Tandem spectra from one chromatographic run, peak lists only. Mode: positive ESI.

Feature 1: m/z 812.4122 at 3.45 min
peak_mz, I(rel)
812.412, 327
642.310, 46
585.314, 62
584.309, 335
583.307, 999
566.298, 56
565.296, 165
556.311, 76
556.284, 76
555.306, 246
555.280, 248
485.241, 53
484.239, 184
470.224, 73
466.229, 52
413.202, 123
385.206, 51
329.180, 106
327.174, 63
326.170, 374
314.133, 186
298.175, 96
258.144, 58
244.128, 105
231.116, 93
230.113, 734
227.102, 328
199.107, 67

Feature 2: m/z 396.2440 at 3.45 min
peak_mz, I(rel)
369.743, 84
337.183, 53
329.222, 75
327.202, 85
313.182, 55
279.133, 232
230.148, 123
228.169, 61
226.154, 311
212.142, 75
209.093, 103
208.094, 94
183.147, 97
182.081, 62
181.101, 78
180.112, 88
165.059, 55
138.127, 110
136.075, 117
131.119, 188
130.104, 82
129.102, 999
120.080, 96
116.069, 209
110.070, 222
86.097, 265
84.082, 186
70.067, 132

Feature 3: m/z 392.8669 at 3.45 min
peak_mz, I(rel)
377.190, 204
341.179, 81
313.187, 77
311.187, 62
310.173, 183
293.148, 63
279.131, 65
274.154, 81
266.157, 80
249.131, 80
248.151, 91
240.128, 95
231.126, 78
226.154, 170
226.129, 66
217.132, 144
182.081, 66
165.053, 88
136.072, 133
130.105, 101
129.103, 999
123.044, 85
120.080, 67
116.071, 109
110.071, 922
86.097, 140
84.081, 153
70.066, 252

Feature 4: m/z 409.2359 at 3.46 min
peak_mz, I(rel)
326.171, 102
314.133, 396
296.123, 128
286.137, 77
240.134, 138
230.113, 652
228.105, 114
227.102, 581
213.086, 314
201.121, 84
199.107, 481
197.165, 80
197.128, 64
187.106, 72
185.093, 444
183.114, 70
171.113, 199
167.081, 127
157.097, 500
144.121, 90
143.117, 999
133.061, 164
129.102, 291
102.056, 154
86.097, 439
84.081, 76
72.082, 89
70.066, 321

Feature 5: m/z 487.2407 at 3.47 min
peak_mz, I(rel)
407.190, 98
404.227, 52
390.165, 117
387.201, 39
369.192, 48
293.115, 83
292.128, 100
247.107, 62
240.134, 66
239.149, 60
226.118, 113
198.122, 36
182.082, 75
181.097, 122
165.054, 44
147.044, 134
137.079, 87
136.075, 999
129.102, 135
120.081, 70
119.049, 82
115.087, 62
101.071, 31
91.055, 45
70.066, 45

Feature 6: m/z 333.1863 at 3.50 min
peak_mz, I(rel)
263.138, 195
251.149, 77
244.129, 89
243.110, 68
235.120, 83
234.122, 66
233.139, 58
226.117, 208
226.081, 102
224.175, 69
223.155, 57
221.139, 65
209.092, 82
207.148, 68
199.070, 61
198.086, 115
181.060, 143
176.118, 488
166.061, 113
129.101, 660
120.080, 206
111.075, 83
110.071, 999
101.071, 86
86.097, 278
84.081, 290
84.044, 204
70.066, 248

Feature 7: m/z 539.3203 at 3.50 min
peak_mz, I(rel)
535.356, 222
525.320, 192
524.318, 748
438.306, 298
426.252, 193
425.249, 653
422.274, 211
410.309, 187
407.238, 214
384.222, 208
356.191, 319
354.212, 484
353.216, 234
325.221, 386
254.149, 163
244.128, 999
227.101, 187
226.154, 983
226.118, 537
216.097, 819
198.122, 324
181.060, 216
147.076, 321
130.050, 158
129.103, 460
115.085, 201
105.066, 375
70.066, 167

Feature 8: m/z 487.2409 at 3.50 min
peak_mz, I(rel)
407.196, 124
404.230, 79
391.172, 46
390.161, 148
369.194, 39
310.140, 46
304.166, 45
293.112, 81
292.131, 114
275.100, 40
258.161, 43
247.104, 44
240.135, 80
239.146, 47
231.149, 34
226.120, 118
198.122, 48
182.081, 76
181.097, 131
165.052, 62
147.044, 112
137.078, 126
136.075, 999
129.102, 146
120.081, 73
119.049, 72
91.053, 53
70.065, 34

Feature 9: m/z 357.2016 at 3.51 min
peak_mz, I(rel)
325.175, 134
283.161, 47
279.168, 78
245.183, 92
239.153, 45
228.136, 79
227.177, 37
201.141, 71
200.138, 999
183.113, 555
182.129, 53
171.112, 69
166.085, 182
155.117, 854
142.104, 43
141.102, 671
138.091, 240
136.076, 213
132.102, 142
129.102, 38
119.052, 46
115.050, 41
113.108, 115
110.024, 60
98.024, 76
96.079, 52
87.057, 72
86.098, 365

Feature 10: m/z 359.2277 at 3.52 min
peak_mz, I(rel)
325.174, 65
283.165, 46
279.168, 49
255.167, 51
245.183, 49
228.139, 31
201.142, 76
200.139, 999
184.116, 40
183.112, 540
182.128, 62
171.112, 81
166.085, 137
156.121, 59
155.118, 880
142.103, 61
141.102, 589
138.091, 199
136.076, 55
132.102, 228
115.051, 47
113.107, 97
110.023, 109
98.023, 97
96.081, 35
87.102, 46
87.055, 57
86.097, 455

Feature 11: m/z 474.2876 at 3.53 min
peak_mz, I(rel)
438.304, 93
373.226, 144
372.222, 723
369.251, 97
337.188, 107
325.223, 122
307.211, 87
275.171, 171
258.144, 244
257.162, 185
226.154, 750
226.120, 288
216.097, 127
201.123, 132
198.123, 125
174.130, 108
173.128, 999
169.133, 186
166.085, 110
155.079, 83
147.114, 93
131.119, 132
129.102, 509
115.087, 161
105.066, 109
86.096, 273
84.081, 95
70.065, 111

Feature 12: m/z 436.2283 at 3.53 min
peak_mz, I(rel)
430.247, 75
371.172, 42
311.171, 168
303.154, 83
302.149, 565
293.159, 132
283.168, 43
260.143, 51
254.145, 53
240.135, 138
228.130, 84
227.153, 44
226.155, 149
225.128, 43
222.123, 92
205.098, 103
195.112, 62
188.072, 198
175.090, 52
173.129, 107
159.091, 103
155.121, 56
139.086, 55
130.105, 59
129.102, 999
101.107, 43
84.081, 221
70.066, 85

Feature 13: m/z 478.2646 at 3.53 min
peak_mz, I(rel)
468.274, 125
389.215, 174
382.254, 194
365.227, 159
351.233, 132
325.183, 125
266.124, 123
254.160, 147
252.107, 182
251.157, 164
244.166, 231
231.121, 230
230.113, 999
227.103, 137
226.154, 185
213.087, 444
201.122, 149
183.150, 157
173.127, 405
159.112, 287
157.106, 138
133.061, 134
129.103, 332
110.071, 671
101.071, 249
86.096, 281
72.082, 110
70.066, 449

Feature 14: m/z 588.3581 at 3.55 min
peak_mz, I(rel)
525.320, 220
524.317, 722
496.319, 147
482.784, 101
482.283, 156
455.259, 85
426.250, 144
425.249, 539
407.238, 130
384.726, 159
384.223, 386
356.191, 159
355.217, 93
354.211, 424
310.211, 110
245.131, 130
244.128, 999
227.108, 72
226.118, 383
213.159, 257
198.124, 117
197.127, 336
185.164, 525
170.136, 90
169.133, 861
147.076, 244
86.097, 121
70.066, 107

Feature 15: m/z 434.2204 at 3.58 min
peak_mz, I(rel)
434.218, 72
382.185, 64
355.159, 105
337.150, 115
289.155, 79
264.142, 136
263.139, 724
251.151, 154
244.127, 81
235.119, 102
234.125, 83
226.119, 224
224.170, 65
223.153, 124
217.133, 64
209.091, 72
207.147, 90
181.060, 128
176.118, 360
166.061, 141
129.102, 934
120.081, 173
111.074, 68
110.071, 999
86.097, 69
84.081, 225
84.046, 69
70.066, 202

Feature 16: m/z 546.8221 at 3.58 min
peak_mz, I(rel)
540.312, 103
535.356, 50
522.300, 32
521.342, 30
439.309, 32
438.304, 97
422.272, 42
410.310, 34
369.250, 47
353.217, 58
325.221, 105
307.211, 45
245.130, 113
244.128, 999
227.158, 57
227.101, 73
226.154, 352
216.097, 143
181.060, 36
147.076, 341
130.050, 69
129.102, 87
105.066, 86
70.066, 75

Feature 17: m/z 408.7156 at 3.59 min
peak_mz, I(rel)
376.201, 71
363.207, 87
338.203, 85
310.173, 155
266.160, 121
265.166, 78
248.154, 81
232.127, 62
231.122, 251
226.155, 223
217.134, 66
204.123, 70
203.121, 470
186.128, 76
176.117, 61
167.118, 67
165.056, 77
158.098, 268
155.114, 71
155.089, 122
136.074, 99
129.102, 999
120.080, 230
110.071, 317
104.052, 152
86.097, 81
84.081, 335
70.065, 140

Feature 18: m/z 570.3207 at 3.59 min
peak_mz, I(rel)
358.216, 183
357.212, 999
340.186, 191
294.141, 61
279.130, 62
266.132, 52
260.159, 290
244.128, 338
244.090, 163
243.134, 245
242.147, 239
227.119, 68
226.117, 590
226.086, 57
214.119, 80
213.159, 77
212.099, 56
198.125, 252
197.126, 91
186.122, 353
169.133, 60
147.076, 61
141.099, 47
136.073, 102
129.102, 104
127.087, 51
115.085, 59
70.067, 91

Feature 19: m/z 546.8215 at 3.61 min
peak_mz, I(rel)
541.315, 56
540.312, 119
522.302, 50
521.342, 39
439.305, 40
438.303, 94
422.276, 52
410.307, 38
369.246, 58
353.220, 40
325.222, 111
307.211, 42
301.113, 47
245.130, 137
244.127, 999
227.158, 42
227.102, 125
226.154, 363
216.097, 185
203.119, 42
187.071, 51
181.061, 44
147.076, 310
130.050, 92
129.102, 150
105.066, 89
84.081, 56
70.066, 80

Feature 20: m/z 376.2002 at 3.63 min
peak_mz, I(rel)
364.174, 84
337.149, 77
264.141, 89
263.138, 556
251.149, 123
244.128, 112
235.118, 112
234.123, 96
226.117, 226
226.082, 91
223.155, 93
221.138, 76
215.138, 94
209.092, 86
198.086, 89
197.127, 435
181.060, 107
176.118, 283
166.061, 151
129.102, 758
120.080, 196
110.071, 999
102.055, 97
101.071, 102
86.097, 398
84.082, 218
84.045, 447
70.066, 164

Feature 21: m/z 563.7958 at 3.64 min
peak_mz, I(rel)
563.795, 194
555.291, 99
554.791, 130
494.270, 114
467.260, 86
466.275, 85
434.221, 80
400.196, 186
382.184, 128
354.176, 114
279.134, 78
264.141, 177
263.137, 999
244.129, 115
244.091, 98
235.118, 127
226.119, 113
225.122, 106
216.141, 83
215.138, 739
197.128, 278
129.102, 366
110.071, 269
102.056, 95
101.071, 135
86.097, 153
84.045, 86
70.066, 88

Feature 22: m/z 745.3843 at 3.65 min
peak_mz, I(rel)
745.383, 381
517.283, 105
516.280, 410
499.271, 39
498.269, 126
497.269, 112
489.289, 120
488.283, 423
471.260, 36
470.277, 58
440.245, 38
403.196, 101
375.203, 39
369.211, 93
351.198, 38
341.217, 170
317.184, 44
306.143, 58
288.133, 81
268.164, 84
256.130, 50
240.170, 222
231.114, 115
230.112, 999
213.087, 45
183.148, 230
155.081, 165
120.080, 114

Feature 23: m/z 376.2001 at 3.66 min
peak_mz, I(rel)
364.175, 87
337.151, 80
264.141, 63
263.138, 457
251.149, 89
244.128, 126
235.119, 101
234.122, 79
227.066, 66
226.117, 266
226.080, 66
224.173, 87
209.091, 80
198.087, 93
197.127, 367
181.060, 105
176.117, 257
166.061, 134
129.102, 677
120.081, 193
111.073, 74
110.071, 999
102.055, 100
101.071, 108
86.097, 429
84.081, 184
84.045, 464
70.066, 198

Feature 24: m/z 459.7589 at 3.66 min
peak_mz, I(rel)
389.238, 49
316.149, 53
306.137, 39
260.195, 170
258.141, 44
243.169, 38
241.137, 39
240.132, 291
229.153, 109
229.117, 39
226.153, 103
217.081, 272
215.136, 73
215.104, 39
189.086, 111
188.147, 81
187.143, 999
187.107, 87
171.076, 56
169.133, 37
143.117, 88
142.122, 92
129.102, 550
101.071, 81
86.096, 129
84.082, 53
84.046, 42
74.061, 41

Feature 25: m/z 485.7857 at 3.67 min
peak_mz, I(rel)
471.216, 180
401.288, 191
359.135, 128
358.134, 403
357.176, 145
341.106, 135
324.080, 120
288.201, 263
271.175, 209
244.092, 821
228.133, 246
227.066, 146
226.154, 323
226.081, 260
216.098, 399
213.159, 192
201.123, 131
200.140, 261
199.071, 178
186.168, 139
185.164, 999
183.113, 231
175.118, 795
173.127, 325
129.102, 198
116.070, 250
86.097, 611
72.082, 218

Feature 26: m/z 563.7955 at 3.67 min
peak_mz, I(rel)
563.792, 62
554.791, 54
400.201, 103
354.178, 53
353.178, 56
284.138, 96
280.135, 88
279.133, 610
266.124, 80
263.138, 297
256.143, 91
244.128, 58
244.095, 60
242.186, 54
226.153, 167
226.122, 57
215.139, 270
197.125, 52
182.081, 69
173.128, 123
155.115, 52
130.103, 67
129.101, 999
110.071, 228
101.072, 107
86.097, 193
84.081, 126
70.066, 184

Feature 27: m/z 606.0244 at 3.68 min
peak_mz, I(rel)
525.320, 188
524.316, 644
496.321, 138
455.259, 121
438.306, 187
427.262, 104
426.252, 155
425.249, 553
407.238, 164
384.725, 109
384.222, 286
356.192, 229
354.212, 378
325.222, 141
245.132, 126
244.128, 999
227.102, 131
226.153, 586
226.118, 513
216.097, 166
201.123, 412
198.123, 154
173.128, 944
169.133, 168
147.076, 311
129.102, 263
86.097, 155
70.066, 155

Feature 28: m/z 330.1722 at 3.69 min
peak_mz, I(rel)
316.163, 89
298.150, 77
288.169, 106
270.158, 63
268.169, 72
246.110, 105
245.114, 955
227.105, 159
218.137, 129
217.132, 901
197.129, 73
174.125, 105
172.115, 107
171.113, 602
169.132, 173
169.096, 342
154.089, 106
148.059, 210
146.096, 62
143.118, 680
141.102, 653
130.050, 156
121.085, 98
120.081, 999
102.055, 69
84.044, 122
72.082, 327
70.066, 983

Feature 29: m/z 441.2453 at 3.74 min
peak_mz, I(rel)
438.253, 215
437.248, 946
420.222, 138
402.211, 72
349.688, 140
349.186, 383
338.181, 132
322.156, 90
321.154, 487
279.135, 94
274.186, 225
263.137, 137
261.122, 431
257.159, 104
239.150, 230
236.146, 76
235.143, 437
234.130, 168
233.127, 838
185.127, 76
175.118, 221
157.133, 999
137.078, 85
136.075, 865
115.087, 81
112.087, 103
86.097, 503
70.066, 280

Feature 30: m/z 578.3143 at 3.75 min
peak_mz, I(rel)
463.249, 37
435.262, 33
301.192, 84
300.190, 497
280.140, 58
279.132, 403
263.137, 42
255.170, 43
235.144, 115
223.151, 43
202.127, 111
201.122, 999
174.131, 39
173.128, 637
137.077, 30
136.075, 313
116.071, 246
86.097, 32
72.081, 53

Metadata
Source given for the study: food metagenome
Mass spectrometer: maXis
Material: goat cheese
Method: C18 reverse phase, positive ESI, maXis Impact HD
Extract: ethanol-water (19:1)
Data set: GFOP - Food - Italy - Italy plate2
